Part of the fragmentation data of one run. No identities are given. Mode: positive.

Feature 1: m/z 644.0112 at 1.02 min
strong (>30%): 644.0108
medium (5-30%): 602.0208 582.0242 640.8894 619.9568 639.9984 459.0040 482.1894 186.9658 312.9931

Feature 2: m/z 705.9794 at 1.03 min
strong (>30%): 705.9819 644.0031 602.0217
medium (5-30%): 582.0085 645.0033 603.0208 581.9730 302.9452 447.9442 535.9681

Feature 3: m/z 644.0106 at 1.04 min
strong (>30%): 644.0160 602.0259
medium (5-30%): 619.9573 417.9758 603.0314 639.9659 212.9200 538.0295 601.9875 540.0066

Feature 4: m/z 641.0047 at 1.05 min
strong (>30%): 602.0287 582.0189
medium (5-30%): 436.4358 540.0036 621.1596 562.0368 603.0253 539.0249 439.9963 445.7659

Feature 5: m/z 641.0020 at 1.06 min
strong (>30%): 602.0273 640.9975
medium (5-30%): 602.9998 582.0178 328.9895 521.0125 319.9898 603.0865 622.0266 202.0753

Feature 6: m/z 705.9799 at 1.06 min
strong (>30%): 705.9771 644.0200 602.0236
medium (5-30%): 685.9852 603.0212 581.9998 294.9575 622.0405 583.0061 139.0049

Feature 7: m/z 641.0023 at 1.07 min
strong (>30%): 602.0295
medium (5-30%): 310.9830 309.9837 604.0750 290.8866 603.0182 499.9950 458.8163 522.8138 562.0165

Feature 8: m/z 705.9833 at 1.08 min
strong (>30%): 644.0078 705.9790 602.0162
medium (5-30%): 645.0240 644.1424 690.0003 666.9944 631.9881 568.9460 537.9971

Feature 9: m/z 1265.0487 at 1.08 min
strong (>30%): 644.0115
medium (5-30%): 645.0162 378.9283 570.8563 644.9625 643.8713 568.6393 547.1270 648.4086 580.7617

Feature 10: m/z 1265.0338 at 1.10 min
strong (>30%): 644.0096
medium (5-30%): 645.0308 646.0339 557.0416 816.2830 622.0316 564.7634 288.9088 822.2181 525.1060

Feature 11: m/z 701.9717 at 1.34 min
strong (>30%): 644.0087
medium (5-30%): 602.0273 559.8231 470.7460 361.1848 365.8188 415.8990 678.9297 685.9924 638.0685

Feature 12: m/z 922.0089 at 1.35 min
strong (>30%): 922.0139
medium (5-30%): 447.9356 228.8621 300.9415 304.8962 266.0009 622.0291 684.6871 859.9605 194.8552

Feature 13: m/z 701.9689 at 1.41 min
strong (>30%): 644.0192
medium (5-30%): 602.0200 657.9655 582.0253 416.7567 477.9148 582.8600 606.9592 643.9538 646.0024

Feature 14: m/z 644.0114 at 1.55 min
strong (>30%): 644.0099 602.0174
medium (5-30%): 603.0234 518.0095 641.0001 228.9960 455.9952 582.0284 366.8630 115.0294

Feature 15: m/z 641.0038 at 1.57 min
strong (>30%): 602.0197 603.0176
medium (5-30%): 619.9506 287.8449 316.0338 540.0141 641.0032 480.0338 371.9648 632.0012

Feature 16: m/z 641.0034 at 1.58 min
strong (>30%): 602.0175
medium (5-30%): 603.0453 603.0073 641.0095 330.9847 393.9791 478.0177 581.9960 539.9996 369.8954

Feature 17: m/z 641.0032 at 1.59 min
strong (>30%): 602.0226 641.0116
medium (5-30%): 603.0221 274.9800 518.0038 394.8546 601.3024 517.9401 343.3404 369.9551

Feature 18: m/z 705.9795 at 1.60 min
strong (>30%): 705.9801 602.0105 644.0093
medium (5-30%): 685.9722 622.0345 229.0323 582.0108 688.1210 268.9932 433.9297

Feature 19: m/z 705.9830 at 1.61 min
strong (>30%): 644.0114 705.9847
medium (5-30%): 582.0218 602.0120 603.0353 665.9655 161.0195 518.0345 645.0072 204.0348

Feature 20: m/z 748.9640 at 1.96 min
strong (>30%): 705.9844
medium (5-30%): 707.0020 602.0303 639.9944 622.0485 540.0179 602.0028 129.0481 225.9696 387.9081

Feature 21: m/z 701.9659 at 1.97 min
strong (>30%): 644.0087
medium (5-30%): 645.0172 602.0211 457.3513 582.0076 363.0074 559.9574 603.0275 553.7845 515.9620

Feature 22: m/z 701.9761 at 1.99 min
strong (>30%): 644.0093
medium (5-30%): 602.0421 661.1578 562.0318 491.6009 495.9446 599.9617 696.1223 306.9084 457.9275

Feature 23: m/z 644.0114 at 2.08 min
strong (>30%): 644.0118 602.0239
medium (5-30%): 637.9811 582.0246 603.0215 305.9654 518.0143 540.0358 619.9565 639.9498

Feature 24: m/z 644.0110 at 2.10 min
strong (>30%): 602.0281 644.0179
medium (5-30%): 517.9997 435.9837 603.0170 604.0502 287.9517 455.9839 639.9933 396.6991

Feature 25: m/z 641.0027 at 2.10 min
strong (>30%): 602.0207
medium (5-30%): 603.0280 630.9914 582.0043 327.0472 641.0012 504.7687 619.9510 637.9777 452.6591

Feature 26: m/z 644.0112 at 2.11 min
strong (>30%): 644.0079 602.0207
medium (5-30%): 641.0048 225.9316 273.9586 374.0211 435.9861 458.1249 639.9980 582.0520

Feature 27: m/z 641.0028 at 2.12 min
strong (>30%): 602.0232
medium (5-30%): 582.0184 631.0200 603.0289 477.9736 540.0204 366.8469 620.9782 485.2760 624.0002

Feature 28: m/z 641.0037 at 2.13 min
strong (>30%): 602.0292 603.0272
medium (5-30%): 640.9962 539.9966 583.9829 582.0242 498.7773 602.1460 335.7872 631.0156

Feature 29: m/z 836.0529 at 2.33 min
strong (>30%): 215.0299
medium (5-30%): 217.0264 644.0004 417.9925 210.9763 228.9128 285.0114 312.0397 216.0382 755.0848

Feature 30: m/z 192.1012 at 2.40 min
strong (>30%): 192.1049 150.0897
medium (5-30%): 134.0595 108.0772 181.0792 107.0697 149.0762 132.0772 174.0891 151.0945

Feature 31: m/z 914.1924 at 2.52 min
strong (>30%): 293.1718 291.1550 644.0168
medium (5-30%): 294.1802 292.1679 294.1481 645.0342 659.9167 788.0527 315.0259

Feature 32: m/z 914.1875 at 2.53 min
strong (>30%): 293.1714 644.0184
medium (5-30%): 292.1596 501.5710 645.0011 731.1017 291.1816 323.0656 295.1816 596.8626

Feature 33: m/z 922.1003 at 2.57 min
strong (>30%): 301.0718
medium (5-30%): 302.0836 559.0242 301.0193 644.0120 896.3358 289.1642 670.8619
weak (<5%): 584.4689 687.0485

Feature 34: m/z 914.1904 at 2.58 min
strong (>30%): 293.1677
medium (5-30%): 644.0112 292.1573 291.1553 294.1860 306.0023 608.9589 880.1546 477.9697 301.0409

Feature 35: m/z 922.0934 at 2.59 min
strong (>30%): 301.0682
medium (5-30%): 622.0312 302.0944 558.9453 696.9710 844.6193 821.8851 302.0557 657.9805 505.3806

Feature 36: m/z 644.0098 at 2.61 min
strong (>30%): 644.0107 602.0186
medium (5-30%): 371.9683 108.0440 517.9932 457.9708 639.9639 618.0127 582.0085 558.0128

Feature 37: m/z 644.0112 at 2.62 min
strong (>30%): 602.0250
medium (5-30%): 518.0006 603.0275 639.9802 373.9661 562.0036 641.0079 521.9314 538.0021 498.0067

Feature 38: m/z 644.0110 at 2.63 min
strong (>30%): 602.0180
medium (5-30%): 582.0105 639.9922 517.9935 639.9639 602.0790 320.9899 640.9711 227.9642 603.0247

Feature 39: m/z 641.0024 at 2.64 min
strong (>30%): 602.0182
medium (5-30%): 603.0193 582.0300 435.9835 315.0006 460.9994 538.0078 372.1531 528.2318 300.9800

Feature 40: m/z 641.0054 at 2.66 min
strong (>30%): 602.0189 603.0241
medium (5-30%): 641.0012 299.9850 308.9786 575.1545 466.8565 248.9923 582.0321 562.1271

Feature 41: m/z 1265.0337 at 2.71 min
strong (>30%): 644.0116
medium (5-30%): 645.0012 726.3111 646.0652 576.7700 689.7188 176.8763 983.1426 1128.7712 893.6993

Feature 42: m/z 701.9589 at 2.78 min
strong (>30%): 644.0175
medium (5-30%): 603.0159 360.9653 645.0262 172.0862 334.8396 352.0240 527.7167 680.9737 350.8924

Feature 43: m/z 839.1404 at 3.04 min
strong (>30%): 218.1145
medium (5-30%): 219.1159 644.0144 218.1639 213.1435
weak (<5%): 627.9573 673.1015 540.7343 662.9528 498.7421

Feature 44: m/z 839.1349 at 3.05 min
strong (>30%): 218.1166
medium (5-30%): 219.1197 644.0073 184.9968 279.0044 217.0502 498.3633 622.9283 356.8076 577.8346

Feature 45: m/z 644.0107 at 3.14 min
strong (>30%): 602.0180 644.0200 603.0311
medium (5-30%): 538.0178 517.9996 561.9779 502.0018 393.9624 523.0162 641.0015

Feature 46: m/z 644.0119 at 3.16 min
strong (>30%): 602.0246
medium (5-30%): 603.0179 496.1217 298.0125 604.0301 617.9702 619.9487 582.0030 599.9858 375.9606

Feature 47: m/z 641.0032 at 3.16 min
strong (>30%): 602.0219
medium (5-30%): 582.0222 603.0139 486.8974 350.9272 112.9890 363.1037 258.1298 158.9671 536.1221

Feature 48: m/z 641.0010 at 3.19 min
strong (>30%): 602.0226 641.0021
medium (5-30%): 603.0222 582.0277 331.2185 482.6549 524.1465 393.9809 120.9845
weak (<5%): 583.0280

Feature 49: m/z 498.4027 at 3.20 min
strong (>30%): 453.3421 210.1503 435.3264 336.2281 209.1609 226.1949
medium (5-30%): 454.3436 100.1128 326.2897 227.1824

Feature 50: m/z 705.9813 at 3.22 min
strong (>30%): 644.0104
medium (5-30%): 705.9881 602.0400 602.0128 622.0030 250.9201 593.0625 429.3518 602.9951 431.9411

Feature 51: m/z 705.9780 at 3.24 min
strong (>30%): 644.0071 705.9799 602.0256 645.0135
medium (5-30%): 278.9332 622.0245 143.0392 572.7932 603.0125 408.7378

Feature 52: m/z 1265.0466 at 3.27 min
strong (>30%): 644.0058
medium (5-30%): 645.0484 621.3932 140.0695 627.8835 172.0289 643.8901 567.9341 646.0013 1190.4976

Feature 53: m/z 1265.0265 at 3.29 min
strong (>30%): 644.0117
medium (5-30%): 645.0214 548.7596 271.1511 643.8891 428.2345 662.1817 498.0012 607.0636 648.6495

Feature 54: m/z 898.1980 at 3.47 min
strong (>30%): 277.1761
medium (5-30%): 644.0114 278.1362 278.1788 218.1152
weak (<5%): 279.1320 645.0181 310.8558 320.8710 410.1053

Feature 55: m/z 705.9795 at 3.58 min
strong (>30%): 644.0127
medium (5-30%): 622.0131 412.3386 645.0267 456.9370 335.1523 487.0880 370.8146 136.0728 602.0189

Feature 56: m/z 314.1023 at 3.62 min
strong (>30%): 268.0987
medium (5-30%): 269.0998 268.0653 210.0583 105.0716 251.0692 214.9109 239.0800 188.9092 162.0532

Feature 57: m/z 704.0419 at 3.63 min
strong (>30%): 644.0098 645.0131
medium (5-30%): 579.1102 183.1479 464.7272 602.0212 592.8167 405.7404 398.9740 649.1238

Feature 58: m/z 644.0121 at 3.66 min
strong (>30%): 644.0168 602.0208
medium (5-30%): 603.0184 639.9942 449.0011 558.0359 328.9900 455.9953 639.9496 315.0132

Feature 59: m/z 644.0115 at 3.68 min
strong (>30%): 644.0128 602.0172
medium (5-30%): 621.9912 316.8049 120.9767 290.9739 518.0040 601.9757 186.9656 603.0282

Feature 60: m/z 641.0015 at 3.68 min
strong (>30%): 602.0247
medium (5-30%): 619.9597 631.0087 603.0236 394.8099 475.0236 518.0460 517.8171 496.8349 487.8776

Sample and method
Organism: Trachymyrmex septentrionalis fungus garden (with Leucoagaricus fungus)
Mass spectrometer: maXis
Sample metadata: health: healthy; material: fungus garden; setting: Georgia (colony collection site); latitude and longitude as deposited: 33.08 N, 81.77 W; extract: dichloromethane-methanol 2:1; method: UPLC C18 reversed phase, maXis Q-TOF, ESI positive
Study: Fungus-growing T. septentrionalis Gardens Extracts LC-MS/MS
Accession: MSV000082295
